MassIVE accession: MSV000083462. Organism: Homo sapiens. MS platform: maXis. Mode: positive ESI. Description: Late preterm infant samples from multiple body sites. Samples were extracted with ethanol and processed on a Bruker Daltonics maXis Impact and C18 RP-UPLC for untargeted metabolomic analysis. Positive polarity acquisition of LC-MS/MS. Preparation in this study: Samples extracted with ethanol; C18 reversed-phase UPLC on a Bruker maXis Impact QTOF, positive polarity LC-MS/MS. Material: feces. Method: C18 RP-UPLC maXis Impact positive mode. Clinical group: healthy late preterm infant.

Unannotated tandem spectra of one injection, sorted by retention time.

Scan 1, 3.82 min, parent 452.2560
89.062(100), 133.089(89), 355.272(58), 159.118(44), 295.213(41), 157.104(36), 73.031(33), 102.070(31), 145.104(28), 177.115(26), 147.119(21), 211.155(21), 353.255(21), 173.136(20)

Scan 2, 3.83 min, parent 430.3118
89.062(100), 133.089(66), 131.110(34), 177.116(22), 87.083(19), 175.138(12), 413.283(9), 255.215(8), 90.065(8), 123.082(7), 159.122(7), 233.086(6), 134.093(6), 121.100(5)

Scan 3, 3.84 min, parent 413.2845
89.062(100), 133.091(56), 153.094(21), 316.272(17), 107.088(16), 125.099(15), 145.102(14), 111.083(13), 131.110(13), 147.121(13), 135.120(12), 87.082(12), 175.114(12), 121.104(12)

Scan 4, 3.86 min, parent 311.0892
156.081(100), 156.016(41), 108.048(37), 92.052(21), 311.089(19), 245.110(11), 154.065(11), 155.073(8), 173.063(8), 218.029(7), 157.084(7), 230.086(4), 127.054(4), 141.057(4)

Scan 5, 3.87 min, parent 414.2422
316.273(100), 414.242(54), 86.063(44), 298.261(43), 135.121(39), 85.031(34), 281.233(34), 107.089(30), 147.122(28), 133.104(26), 149.136(25), 171.109(25), 123.120(24), 121.104(23)

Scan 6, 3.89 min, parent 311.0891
156.081(100), 108.047(39), 156.016(38), 92.052(22), 311.089(17), 154.065(11), 245.110(11), 155.073(8), 218.029(7), 173.062(7), 157.084(7), 230.085(4), 110.063(4), 141.057(4)

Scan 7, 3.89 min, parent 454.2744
253.201(100), 279.218(99), 297.230(88), 186.063(69), 159.121(61), 157.106(51), 211.154(44), 271.212(44), 145.105(37), 147.121(32), 133.105(29), 140.057(27), 171.122(26), 418.252(25)

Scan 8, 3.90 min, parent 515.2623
191.148(100), 133.105(83), 137.100(67), 513.289(33), 126.025(32), 127.042(29), 149.137(28), 107.089(22), 355.271(22), 209.160(20), 145.053(19), 335.247(19), 135.122(19), 145.106(18)

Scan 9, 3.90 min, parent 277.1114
277.112(100), 232.176(11), 211.080(4), 149.098(4), 123.083(3), 120.083(3), 91.058(3), 105.072(3), 145.093(3), 133.105(3), 173.093(3), 130.070(3), 214.164(2)

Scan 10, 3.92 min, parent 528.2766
126.025(100), 331.214(90), 135.084(72), 349.225(58), 223.153(34), 208.069(31), 474.243(26), 332.217(24), 209.138(23), 335.245(23), 241.164(21), 287.207(20), 350.227(15), 267.182(15)

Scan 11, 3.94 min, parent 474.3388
133.089(100), 89.062(91), 177.117(46), 131.109(36), 87.083(30), 175.138(16), 457.312(15), 145.104(14), 331.220(13), 123.084(12), 135.083(12), 147.119(10), 253.200(10), 265.150(9)

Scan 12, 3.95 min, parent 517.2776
211.174(100), 193.163(84), 135.120(74), 109.104(44), 175.152(38), 133.089(37), 133.103(26), 127.042(26), 137.100(25), 126.026(24), 89.062(22), 462.279(21), 194.167(18), 212.176(17)
